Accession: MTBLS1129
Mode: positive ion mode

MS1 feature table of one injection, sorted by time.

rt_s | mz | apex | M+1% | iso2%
24 | 212.103 | 8.1e3 | - | -
24 | 190.107 | 8.0e3 | - | -
24 | 140.068 | 7.2e3 | - | -
24 | 342.167 | 6.6e3 | 27 | -
24 | 332.885 | 6.2e3 | - | -
24 | 431.044 | 5.6e3 | - | -
24 | 234.908 | 5.3e3 | - | -
24 | 286.148 | 5.2e3 | - | -
24 | 316.150 | 5.2e3 | - | -
24 | 188.125 | 5.0e3 | - | -
24 | 293.116 | 4.7e3 | - | -
24 | 527.159 | 4.7e3 | - | -
24 | 373.074 | 4.6e3 | - | -
24 | 100.020 | 3.7e3 | - | -
24 | 125.069 | 3.6e3 | - | -
24 | 226.071 | 3.6e3 | - | -
24 | 209.055 | 3.5e3 | - | -
24 | 358.018 | 3.4e3 | - | -
24 | 267.059 | 1.6e4 | - | -
24 | 136.059 | 1.4e4 | - | -
24 | 192.157 | 1.2e4 | - | -
24 | 189.123 | 1.2e4 | - | -
24 | 139.048 | 8.9e3 | - | -
24 | 173.093 | 8.0e3 | - | -
24 | 275.933 | 6.9e3 | - | -
24 | 402.996 | 3.6e3 | - | -
24 | 247.141 | 2.0e4 | - | -
24 | 367.948 | 3.5e3 | - | -
25 | 283.034 | 9.5e3 | - | -
25 | 269.969 | 6.0e3 | - | -
25 | 373.964 | 3.7e3 | - | -
25 | 232.116 | 1.2e4 | - | -
25 | 351.984 | 7.6e3 | - | -
25 | 279.092 | 6.3e3 | - | -
25 | 290.056 | 4.4e3 | - | -
25 | 143.949 | 3.9e3 | - | -
25 | 241.973 | 3.8e3 | - | -
25 | 207.989 | 3.5e3 | - | -
25 | 273.115 | 7.6e3 | - | -
26 | 367.943 | 3.4e3 | - | -
26 | 161.978 | 8.0e3 | - | -
26 | 316.993 | 6.6e3 | - | -
26 | 84.079 | 5.6e3 | - | -
26 | 276.109 | 4.1e3 | - | -
27 | 147.111 | 1.4e4 | - | -
27 | 234.905 | 3.9e3 | - | -
27 | 131.088 | 3.0e3 | - | -
27 | 193.929 | 7.6e3 | - | -
27 | 304.961 | 3.3e3 | - | -
27 | 285.003 | 3.4e3 | - | -
28 | 223.962 | 4.7e3 | - | -
28 | 285.000 | 3.2e3 | - | -
28 | 252.988 | 6.0e3 | - | -
28 | 406.878 | 3.8e3 | - | -
28 | 270.952 | 1.6e4 | - | -
28 | 306.996 | 6.3e3 | - | -
28 | 179.990 | 4.3e3 | - | -
28 | 368.930 | 4.0e3 | - | -
29 | 218.983 | 1.3e4 | - | -
29 | 172.973 | 6.6e3 | - | -
29 | 228.097 | 4.4e3 | - | -
29 | 353.039 | 3.2e3 | - | -
29 | 167.011 | 3.3e3 | - | -
30 | 195.967 | 1.7e4 | - | -
30 | 139.985 | 3.4e3 | - | -
30 | 159.967 | 3.4e3 | - | -
30 | 313.018 | 3.3e3 | - | -
30 | 157.023 | 1.8e4 | - | -
30 | 215.092 | 5.0e3 | - | -
30 | 139.014 | 3.9e3 | - | -
30 | 154.989 | 3.7e3 | - | -
30 | 142.974 | 3.5e3 | - | -
31 | 141.000 | 2.0e4 | - | -
31 | 194.154 | 1.3e4 | - | -
31 | 184.072 | 1.0e4 | - | -
31 | 376.939 | 7.1e3 | - | -
31 | 285.991 | 5.7e3 | - | -
32 | 273.112 | 1.8e4 | - | -
32 | 172.096 | 1.1e4 | - | -
32 | 136.060 | 6.5e3 | - | -
32 | 160.133 | 4.4e3 | - | -
32 | 409.037 | 3.1e3 | - | -
32 | 248.955 | 1.1e4 | - | -
32 | 351.983 | 3.3e3 | - | -
32 | 189.123 | 1.9e4 | - | -
32 | 210.017 | 1.5e4 | - | -
32 | 209.055 | 1.2e4 | - | -
32 | 269.072 | 1.2e4 | - | -
32 | 150.980 | 1.1e4 | - | -
32 | 181.008 | 9.6e3 | - | -
32 | 385.138 | 9.2e3 | - | -
32 | 277.096 | 9.0e3 | - | -
32 | 211.105 | 8.7e3 | - | -
32 | 398.925 | 5.4e3 | - | -
32 | 212.957 | 4.7e3 | - | -
32 | 246.064 | 4.5e3 | - | -
32 | 96.508 | 3.4e3 | - | -
33 | 139.049 | 2.2e4 | - | -
33 | 192.007 | 1.9e4 | - | -
33 | 361.181 | 1.7e4 | - | -
33 | 324.062 | 1.5e4 | 13 | -
33 | 313.050 | 1.5e4 | - | -
33 | 431.039 | 1.3e4 | - | -
33 | 146.092 | 1.0e4 | - | -
33 | 275.124 | 9.5e3 | - | -
33 | 331.042 | 7.9e3 | - | -
33 | 186.112 | 6.9e3 | - | -
33 | 468.984 | 6.9e3 | - | -
33 | 207.984 | 5.5e3 | - | -
33 | 155.042 | 4.8e3 | - | -
33 | 126.091 | 4.2e3 | - | -
33 | 121.039 | 4.1e3 | - | -
33 | 105.513 | 3.8e3 | - | -
33 | 337.019 | 1.6e4 | - | -
33 | 192.159 | 1.3e4 | - | -
33 | 303.031 | 1.1e4 | - | -
33 | 216.086 | 9.2e3 | - | -
33 | 451.051 | 7.6e3 | - | -
33 | 342.070 | 5.6e3 | - | -
33 | 321.040 | 3.8e3 | - | -
33 | 509.007 | 3.3e3 | - | -
33 | 422.029 | 3.1e3 | - | -
33 | 169.271 | 2.2e4 | - | -
33 | 390.984 | 1.8e4 | 15 | -
33 | 141.040 | 1.6e4 | - | -
33 | 580.984 | 1.6e4 | 21 | -
33 | 510.932 | 1.5e4 | - | -
33 | 188.021 | 1.4e4 | - | -
33 | 201.006 | 1.2e4 | - | -
33 | 248.007 | 1.0e4 | - | -
33 | 494.959 | 8.0e3 | - | -
33 | 345.982 | 6.6e3 | - | -
33 | 346.999 | 5.2e3 | - | -
33 | 402.931 | 4.9e3 | - | -
33 | 375.211 | 4.4e3 | - | -
33 | 289.035 | 4.3e3 | - | -
33 | 405.039 | 4.2e3 | - | -
33 | 191.018 | 4.1e3 | - | -
33 | 379.010 | 3.9e3 | - | -
33 | 373.069 | 3.5e3 | - | -
34 | 315.025 | 2.0e4 | - | -
34 | 543.038 | 1.8e4 | 22 | -
34 | 276.109 | 1.8e4 | - | -
34 | 226.961 | 1.7e4 | - | -
34 | 343.019 | 1.7e4 | - | -
34 | 359.032 | 1.4e4 | 29 | 16
34 | 266.020 | 1.4e4 | - | -
34 | 387.046 | 1.3e4 | - | -
34 | 565.015 | 1.3e4 | - | -
34 | 110.976 | 1.2e4 | - | -
34 | 270.999 | 1.0e4 | - | -
34 | 322.969 | 1.0e4 | - | -
34 | 136.024 | 9.2e3 | - | -
34 | 265.023 | 9.1e3 | - | -
34 | 294.014 | 7.9e3 | - | -
34 | 309.048 | 7.2e3 | - | -
34 | 377.039 | 7.0e3 | - | -
34 | 371.067 | 7.0e3 | - | -
34 | 424.992 | 6.6e3 | 22 | -
34 | 250.125 | 6.5e3 | - | -
34 | 145.049 | 5.3e3 | - | -
34 | 119.018 | 4.9e3 | - | -
34 | 133.514 | 4.8e3 | - | -
34 | 527.062 | 4.7e3 | 38 | 22
34 | 389.972 | 4.5e3 | - | -
34 | 327.043 | 4.5e3 | 27 | -
34 | 154.034 | 4.2e3 | - | -
34 | 566.006 | 3.7e3 | - | -
34 | 354.035 | 3.4e3 | - | -
34 | 213.001 | 3.3e3 | - | -
34 | 296.046 | 3.1e3 | - | -
34 | 260.043 | 3.0e3 | - | -
34 | 502.990 | 1.1e4 | - | -
34 | 562.002 | 1.1e4 | - | -
34 | 378.015 | 7.9e3 | - | -
34 | 250.129 | 5.6e3 | - | -
34 | 457.006 | 5.2e3 | - | -
34 | 124.509 | 4.6e3 | - | -
34 | 312.029 | 4.4e3 | - | -
34 | 546.027 | 3.8e3 | - | -
34 | 342.165 | 3.5e3 | - | -
34 | 185.027 | 3.2e3 | - | -
34 | 394.985 | 3.2e3 | - | -
34 | 562.009 | 1.1e4 | - | -
34 | 374.040 | 1.1e4 | - | -
34 | 491.954 | 6.2e3 | - | -
34 | 328.185 | 4.3e3 | - | -
34 | 454.006 | 4.3e3 | - | -
34 | 432.935 | 3.6e3 | - | -
34 | 278.037 | 1.8e4 | - | -
34 | 172.041 | 6.2e3 | - | -
34 | 302.971 | 3.6e3 | - | -
34 | 505.080 | 3.3e3 | - | -
34 | 383.952 | 3.3e3 | - | -
35 | 285.978 | 2.0e4 | - | -
35 | 87.027 | 1.9e4 | - | -
35 | 435.027 | 1.1e4 | - | -
35 | 321.078 | 8.9e3 | - | -
35 | 286.148 | 8.4e3 | - | -
35 | 102.054 | 8.0e3 | - | -
35 | 218.034 | 6.5e3 | - | -
35 | 353.027 | 4.6e3 | - | -
35 | 524.057 | 3.7e3 | - | -
35 | 106.048 | 3.3e3 | - | -
35 | 422.013 | 4.8e3 | - | -
36 | 272.970 | 1.3e4 | - | -
36 | 295.063 | 5.1e3 | - | -
36 | 409.001 | 3.6e3 | - | -
36 | 120.019 | 3.5e3 | - | -
36 | 137.320 | 1.6e4 | - | -
36 | 193.003 | 9.0e3 | - | -
36 | 205.021 | 7.5e3 | - | -
36 | 237.989 | 7.0e3 | - | -
36 | 117.520 | 4.2e3 | - | -
36 | 193.931 | 3.9e3 | - | -
36 | 357.041 | 6.7e3 | - | -
36 | 196.985 | 3.9e3 | - | -
37 | 105.110 | 5.7e3 | - | -
37 | 139.987 | 4.0e3 | - | -
37 | 332.075 | 6.6e3 | - | -
37 | 136.062 | 5.0e3 | - | -
37 | 258.946 | 3.8e3 | - | -
37 | 166.072 | 2.0e4 | - | -
37 | 214.917 | 8.7e3 | - | -
37 | 154.989 | 4.7e3 | - | -
37 | 193.929 | 4.3e3 | - | -
38 | 218.980 | 5.0e3 | - | -
38 | 110.009 | 2.0e4 | 16 | -
38 | 128.951 | 2.0e4 | - | -
38 | 229.155 | 5.3e3 | - | -
38 | 229.152 | 5.7e3 | - | -
40 | 218.148 | 3.5e3 | - | -
40 | 329.181 | 3.5e3 | - | -
40 | 281.020 | 3.4e3 | - | -
40 | 278.020 | 1.1e4 | - | -
40 | 296.031 | 7.1e3 | - | -
40 | 329.037 | 3.1e3 | - | -
40 | 158.153 | 6.8e3 | - | -
40 | 253.985 | 6.1e3 | - | -
40 | 293.016 | 3.6e3 | - | -
40 | 548.979 | 3.4e3 | - | -
41 | 361.032 | 2.0e4 | - | -
41 | 250.025 | 1.7e4 | 7 | -
41 | 455.950 | 1.3e4 | 16 | -
41 | 84.044 | 1.2e4 | - | -
41 | 125.516 | 1.0e4 | - | -
41 | 229.973 | 8.7e3 | - | -
41 | 395.011 | 7.7e3 | - | -
41 | 248.030 | 7.6e3 | - | -
41 | 315.049 | 7.4e3 | - | -
41 | 532.999 | 7.3e3 | 23 | -
41 | 440.990 | 7.1e3 | - | -
41 | 306.975 | 6.9e3 | - | -
41 | 252.965 | 6.8e3 | - | -
41 | 262.040 | 5.8e3 | - | -
41 | 525.986 | 5.7e3 | - | -
41 | 345.053 | 5.7e3 | - | -
41 | 197.004 | 3.9e3 | - | -
41 | 360.032 | 3.7e3 | - | -
41 | 373.049 | 3.7e3 | - | -
41 | 329.986 | 3.6e3 | - | -
41 | 439.976 | 3.4e3 | - | -
41 | 396.046 | 3.3e3 | 39 | -
41 | 339.003 | 3.2e3 | 33 | -
41 | 297.039 | 2.0e4 | - | -
41 | 338.041 | 2.0e4 | - | -
41 | 181.022 | 1.7e4 | 14 | -
41 | 418.002 | 1.6e4 | - | -
41 | 358.995 | 1.3e4 | - | -
41 | 389.025 | 1.2e4 | - | -
41 | 426.081 | 1.1e4 | 28 | -
41 | 494.032 | 1.1e4 | - | -
41 | 227.035 | 1.1e4 | - | -
41 | 135.029 | 9.8e3 | - | -
41 | 336.001 | 9.5e3 | 17 | -
41 | 495.049 | 9.5e3 | - | -
41 | 257.059 | 8.0e3 | - | -
41 | 350.057 | 7.8e3 | 27 | 25
41 | 198.024 | 7.1e3 | - | -
41 | 262.044 | 6.7e3 | - | -
41 | 304.051 | 6.4e3 | - | -
41 | 121.991 | 6.4e3 | - | -
41 | 116.511 | 6.1e3 | - | -
41 | 456.084 | 6.0e3 | 33 | 28
41 | 140.001 | 5.3e3 | - | -
41 | 383.022 | 5.3e3 | - | -
41 | 236.536 | 5.1e3 | - | -
41 | 216.035 | 5.0e3 | - | -
41 | 433.094 | 4.7e3 | 31 | -
41 | 163.018 | 4.6e3 | - | -
41 | 403.982 | 4.6e3 | 22 | -
41 | 384.550 | 4.3e3 | 46 | -
41 | 348.068 | 4.1e3 | - | -
41 | 478.943 | 3.8e3 | - | -
41 | 488.035 | 3.6e3 | - | -
41 | 471.047 | 3.6e3 | - | -
41 | 379.071 | 3.6e3 | - | -
41 | 146.523 | 3.4e3 | - | -
41 | 350.502 | 3.4e3 | - | -
41 | 432.962 | 3.4e3 | - | -
41 | 190.991 | 3.4e3 | - | -
41 | 280.050 | 3.3e3 | - | -
41 | 268.033 | 3.2e3 | - | -
41 | 584.989 | 3.2e3 | - | -
41 | 160.519 | 3.2e3 | - | -
41 | 384.039 | 3.0e3 | - | -
41 | 487.018 | 1.8e4 | - | -
41 | 273.038 | 1.4e4 | - | -
41 | 221.014 | 1.3e4 | - | -
41 | 167.996 | 1.1e4 | - | -
41 | 209.022 | 9.0e3 | - | -
41 | 257.063 | 7.5e3 | - | -
41 | 464.018 | 5.5e3 | - | -
41 | 265.977 | 5.4e3 | - | -
41 | 313.016 | 4.9e3 | - | -
41 | 241.153 | 4.9e3 | - | -
41 | 517.024 | 4.4e3 | - | -
41 | 325.007 | 3.7e3 | - | -
41 | 375.995 | 3.4e3 | 29 | -
41 | 426.978 | 3.3e3 | - | -
41 | 387.994 | 3.1e3 | - | -
41 | 255.510 | 3.0e3 | - | -
42 | 239.047 | 5.2e3 | - | -
42 | 91.018 | 4.7e3 | - | -
42 | 134.522 | 4.0e3 | - | -
42 | 100.024 | 3.4e3 | - | -
42 | 283.981 | 3.2e3 | - | -
42 | 295.033 | 4.3e3 | - | -
43 | 150.058 | 4.2e3 | - | -
43 | 320.944 | 4.0e3 | - | -
43 | 152.056 | 4.8e3 | - | -
44 | 230.100 | 1.2e4 | 13 | -
44 | 82.014 | 3.1e3 | - | -
44 | 174.991 | 4.4e3 | - | -
45 | 136.931 | 9.8e3 | - | -
45 | 218.148 | 4.6e3 | - | -
45 | 112.978 | 5.1e3 | - | -
45 | 139.987 | 4.5e3 | - | -
45 | 241.976 | 3.0e3 | - | -
45 | 232.927 | 3.3e3 | - | -
46 | 236.070 | 1.6e4 | - | -
46 | 257.975 | 4.1e3 | - | -
46 | 151.035 | 4.0e3 | - | -
46 | 142.976 | 1.0e4 | - | -
46 | 158.962 | 6.6e3 | - | -
46 | 187.056 | 3.6e3 | - | -
46 | 126.990 | 3.4e3 | - | -
46 | 298.041 | 6.6e3 | - | -
46 | 156.041 | 5.2e3 | 16 | -
46 | 218.151 | 5.1e3 | 14 | -
46 | 185.023 | 4.0e3 | - | -
47 | 316.052 | 5.1e3 | 18 | -
47 | 139.018 | 4.9e3 | - | -
47 | 97.992 | 2.0e4 | - | -
47 | 159.969 | 9.0e3 | - | -
47 | 160.987 | 8.8e3 | - | -
47 | 273.955 | 7.2e3 | - | -
47 | 167.013 | 5.6e3 | - | -
47 | 203.035 | 5.5e3 | - | -
47 | 255.942 | 5.0e3 | - | -
47 | 206.048 | 4.4e3 | - | -
47 | 290.945 | 4.2e3 | - | -
47 | 112.006 | 4.1e3 | - | -
47 | 182.984 | 3.5e3 | - | -
47 | 208.943 | 3.1e3 | - | -
47 | 184.002 | 3.0e3 | - | -
47 | 154.990 | 5.5e3 | - | -
47 | 79.018 | 4.9e3 | - | -
48 | 128.019 | 1.7e4 | - | -
48 | 113.034 | 6.4e3 | - | -
48 | 255.945 | 4.6e3 | - | -
48 | 329.029 | 1.2e4 | 14 | -
48 | 171.535 | 4.1e3 | - | -
49 | 130.086 | 4.1e3 | - | -
49 | 203.007 | 4.7e3 | - | -
49 | 374.154 | 3.8e3 | - | -
50 | 283.024 | 2.0e4 | - | -
50 | 269.160 | 1.6e4 | 17 | -
50 | 213.123 | 4.5e3 | - | -
50 | 317.215 | 3.5e3 | - | -
50 | 483.096 | 6.9e3 | - | -
50 | 261.054 | 5.1e3 | - | -
50 | 562.068 | 3.5e3 | - | -
50 | 487.085 | 3.4e3 | - | -
50 | 428.065 | 3.3e3 | - | -
50 | 317.223 | 3.1e3 | - | -
51 | 220.029 | 1.5e4 | - | -
51 | 420.076 | 1.4e4 | 45 | -
51 | 77.038 | 1.2e4 | - | -
51 | 612.136 | 8.6e3 | 84 | -
51 | 431.128 | 7.3e3 | 30 | -
51 | 502.622 | 7.2e3 | 67 | -
51 | 620.624 | 7.0e3 | - | -
51 | 785.213 | 6.9e3 | 51 | 29
51 | 423.084 | 6.5e3 | 20 | -
51 | 182.324 | 6.4e3 | - | -
51 | 683.112 | 6.0e3 | 36 | 15
51 | 385.125 | 5.8e3 | - | -
51 | 638.129 | 5.6e3 | 32 | -
51 | 448.118 | 5.3e3 | - | -
